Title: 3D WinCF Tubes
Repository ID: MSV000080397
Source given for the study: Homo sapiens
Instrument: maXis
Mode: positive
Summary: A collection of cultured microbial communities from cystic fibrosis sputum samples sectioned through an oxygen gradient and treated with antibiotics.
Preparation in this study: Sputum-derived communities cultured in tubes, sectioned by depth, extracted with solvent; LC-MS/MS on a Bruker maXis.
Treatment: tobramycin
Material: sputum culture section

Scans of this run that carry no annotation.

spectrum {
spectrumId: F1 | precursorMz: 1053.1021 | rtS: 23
922.0070 : 100%
136.0609 : 33%
923.0063 : 21%
132.1000 : 9%
137.0620 : 6%
129.0485 : 5%
138.0849 : 5%
611.3495 : 5%
921.4768 : 5%
180.0168 : 4%
}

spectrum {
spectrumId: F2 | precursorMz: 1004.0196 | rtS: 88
943.9882 : 100%
944.9981 : 15%
922.1166 : 11%
342.1973 : 11%
630.9330 : 11%
945.9998 : 10%
922.0184 : 9%
138.9026 : 9%
798.8164 : 8%
848.4664 : 8%
}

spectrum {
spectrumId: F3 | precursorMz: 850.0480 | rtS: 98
808.0023 : 100%
808.9968 : 27%
808.0781 : 20%
378.8578 : 15%
496.8568 : 14%
707.6985 : 14%
638.7666 : 13%
712.7099 : 13%
405.1689 : 13%
749.6016 : 13%
}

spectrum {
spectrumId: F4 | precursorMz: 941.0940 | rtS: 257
660.8131 : 100%
397.0077 : 98%
837.9092 : 98%
280.1254 : 91%
633.9175 : 78%
701.3247 : 78%
609.5864 : 74%
880.8006 : 72%
377.0840 : 69%
939.2422 : 69%
}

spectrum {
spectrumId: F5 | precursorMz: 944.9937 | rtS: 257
944.9994 : 100%
942.7847 : 43%
393.8887 : 32%
844.6952 : 30%
372.1476 : 30%
410.8181 : 28%
487.7049 : 28%
515.0361 : 28%
775.7701 : 28%
854.7487 : 28%
}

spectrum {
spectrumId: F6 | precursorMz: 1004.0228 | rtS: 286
943.9871 : 100%
944.9875 : 16%
922.0289 : 15%
158.0177 : 12%
215.1415 : 11%
985.0031 : 11%
233.0825 : 11%
346.9022 : 11%
239.0872 : 10%
191.0139 : 10%
}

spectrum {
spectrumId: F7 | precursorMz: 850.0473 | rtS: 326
808.0043 : 100%
421.0063 : 25%
162.0640 : 24%
141.0713 : 24%
126.0770 : 24%
126.0525 : 22%
181.0829 : 22%
808.9957 : 20%
490.9333 : 20%
792.6998 : 19%
}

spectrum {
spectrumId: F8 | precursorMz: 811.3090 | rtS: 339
425.1353 : 100%
184.0717 : 24%
426.1382 : 19%
410.1620 : 15%
427.1462 : 12%
221.1366 : 11%
680.7683 : 11%
454.9250 : 9%
322.8607 : 9%
494.8475 : 9%
}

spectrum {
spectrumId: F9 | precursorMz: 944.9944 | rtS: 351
944.9890 : 100%
437.1918 : 45%
308.9164 : 43%
628.7081 : 43%
717.7336 : 38%
826.9034 : 37%
836.6265 : 37%
522.1797 : 35%
337.1197 : 34%
513.1343 : 34%
}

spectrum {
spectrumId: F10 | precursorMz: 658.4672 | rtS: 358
244.2625 : 100%
437.1963 : 20%
245.2678 : 18%
112.1121 : 9%
100.8743 : 8%
129.0969 : 7%
556.8887 : 7%
242.1862 : 7%
555.1356 : 7%
524.3309 : 7%
}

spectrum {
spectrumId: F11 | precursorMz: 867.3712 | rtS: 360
453.1658 : 100%
454.1716 : 32%
437.1944 : 16%
455.1652 : 6%
438.2046 : 6%
115.0719 : 6%
311.3427 : 5%
454.2513 : 5%
113.0000 : 4%
570.6517 : 4%
}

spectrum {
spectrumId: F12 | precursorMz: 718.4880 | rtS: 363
304.2832 : 100%
437.1933 : 41%
305.2954 : 20%
438.1903 : 18%
194.9045 : 16%
417.2458 : 15%
306.3054 : 15%
303.1511 : 14%
179.0475 : 14%
501.2224 : 14%
}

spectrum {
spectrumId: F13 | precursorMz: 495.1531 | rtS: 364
437.1940 : 100%
438.1934 : 44%
143.0046 : 11%
202.1092 : 11%
280.9880 : 10%
84.0786 : 10%
138.0979 : 9%
188.9807 : 9%
124.9861 : 9%
437.0425 : 8%
}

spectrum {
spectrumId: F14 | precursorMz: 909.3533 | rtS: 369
437.1909 : 100%
438.1959 : 47%
491.1320 : 35%
495.1505 : 21%
499.1617 : 12%
497.1532 : 12%
495.2888 : 8%
439.1934 : 8%
453.1672 : 8%
324.8426 : 8%
}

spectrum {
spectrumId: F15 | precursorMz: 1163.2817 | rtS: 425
242.2829 : 100%
243.2871 : 24%
922.0063 : 20%
104.1042 : 10%
446.8839 : 10%
206.7975 : 10%
537.3514 : 9%
1150.1920 : 9%
823.6031 : 9%
158.0377 : 9%
}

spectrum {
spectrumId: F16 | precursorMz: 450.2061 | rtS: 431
119.0840 : 100%
135.0810 : 63%
107.0840 : 16%
328.1722 : 14%
111.1082 : 13%
134.0193 : 13%
167.0311 : 13%
102.0858 : 13%
136.0813 : 13%
184.0722 : 13%
}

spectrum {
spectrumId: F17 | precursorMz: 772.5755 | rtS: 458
184.0721 : 100%
264.2639 : 16%
770.6135 : 8%
603.5209 : 8%
162.0436 : 7%
282.2522 : 7%
580.7629 : 7%
474.8105 : 7%
338.3253 : 7%
694.9382 : 7%
}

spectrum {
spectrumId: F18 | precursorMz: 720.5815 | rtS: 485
184.0716 : 100%
577.5219 : 33%
578.5256 : 15%
605.5522 : 11%
535.4366 : 11%
247.2457 : 11%
579.5126 : 10%
576.5141 : 9%
94.0247 : 8%
265.2570 : 8%
}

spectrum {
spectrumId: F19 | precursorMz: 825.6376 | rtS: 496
184.0720 : 100%
204.0808 : 19%
767.5737 : 16%
655.6985 : 14%
643.5836 : 14%
766.5750 : 14%
126.0502 : 13%
366.1291 : 13%
565.5538 : 13%
783.5726 : 13%
}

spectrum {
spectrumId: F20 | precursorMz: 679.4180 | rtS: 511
679.4182 : 100%
607.3907 : 22%
351.2510 : 21%
82.0728 : 16%
158.1251 : 14%
349.2123 : 14%
296.1724 : 14%
165.1225 : 13%
226.2561 : 13%
184.0743 : 13%
}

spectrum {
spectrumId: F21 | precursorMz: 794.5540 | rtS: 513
184.0731 : 100%
606.5567 : 34%
605.5493 : 32%
495.4070 : 25%
341.2990 : 19%
535.4306 : 18%
738.4714 : 18%
186.0869 : 16%
617.5220 : 15%
87.0964 : 14%
}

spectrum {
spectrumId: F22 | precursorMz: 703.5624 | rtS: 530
184.0735 : 100%
339.2863 : 33%
270.1778 : 21%
340.2926 : 20%
209.1539 : 14%
185.0762 : 14%
463.3201 : 14%
364.2614 : 13%
407.3005 : 13%
205.1143 : 13%
}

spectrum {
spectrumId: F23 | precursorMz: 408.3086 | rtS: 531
250.1762 : 100%
94.0243 : 31%
184.0728 : 25%
264.2657 : 24%
125.0011 : 24%
178.1181 : 24%
182.0881 : 21%
251.1808 : 20%
192.1398 : 18%
122.0572 : 18%
}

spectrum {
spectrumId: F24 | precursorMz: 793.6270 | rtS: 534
184.0728 : 100%
250.1777 : 35%
605.5508 : 21%
185.0760 : 20%
221.1753 : 18%
606.5526 : 17%
236.1608 : 13%
222.1754 : 10%
146.9796 : 9%
266.1744 : 9%
}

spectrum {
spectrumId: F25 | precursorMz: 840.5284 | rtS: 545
184.0726 : 100%
782.5621 : 24%
579.5333 : 17%
781.5074 : 10%
654.6220 : 10%
837.6808 : 9%
778.6063 : 8%
723.4966 : 8%
756.5364 : 8%
218.1228 : 8%
}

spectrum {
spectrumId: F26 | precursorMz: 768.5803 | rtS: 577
184.0730 : 100%
709.5108 : 46%
768.5842 : 35%
146.9829 : 32%
564.5427 : 25%
624.5067 : 21%
627.5363 : 17%
86.0940 : 17%
120.9642 : 15%
164.0114 : 15%
}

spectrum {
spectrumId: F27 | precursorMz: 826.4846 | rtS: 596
184.0727 : 100%
305.9805 : 33%
306.9786 : 13%
165.1125 : 8%
648.4645 : 7%
707.5406 : 7%
642.5661 : 7%
756.5406 : 7%
766.5650 : 6%
146.9007 : 6%
}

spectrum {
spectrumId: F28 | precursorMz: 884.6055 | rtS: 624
884.6059 : 100%
305.9816 : 19%
882.4946 : 18%
120.9627 : 15%
247.2552 : 13%
208.0058 : 12%
577.5129 : 12%
307.9873 : 12%
726.5756 : 12%
627.5084 : 12%
}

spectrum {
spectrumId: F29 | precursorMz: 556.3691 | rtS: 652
203.1320 : 100%
87.0445 : 78%
107.0454 : 71%
249.1466 : 61%
117.0915 : 59%
226.9535 : 56%
147.1176 : 52%
213.1227 : 51%
242.2915 : 51%
553.4789 : 51%
}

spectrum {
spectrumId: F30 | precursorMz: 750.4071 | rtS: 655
709.3824 : 100%
711.3783 : 56%
710.3865 : 41%
712.3856 : 24%
184.0737 : 14%
750.4000 : 7%
606.5490 : 6%
605.5542 : 5%
748.4975 : 5%
204.1306 : 5%
}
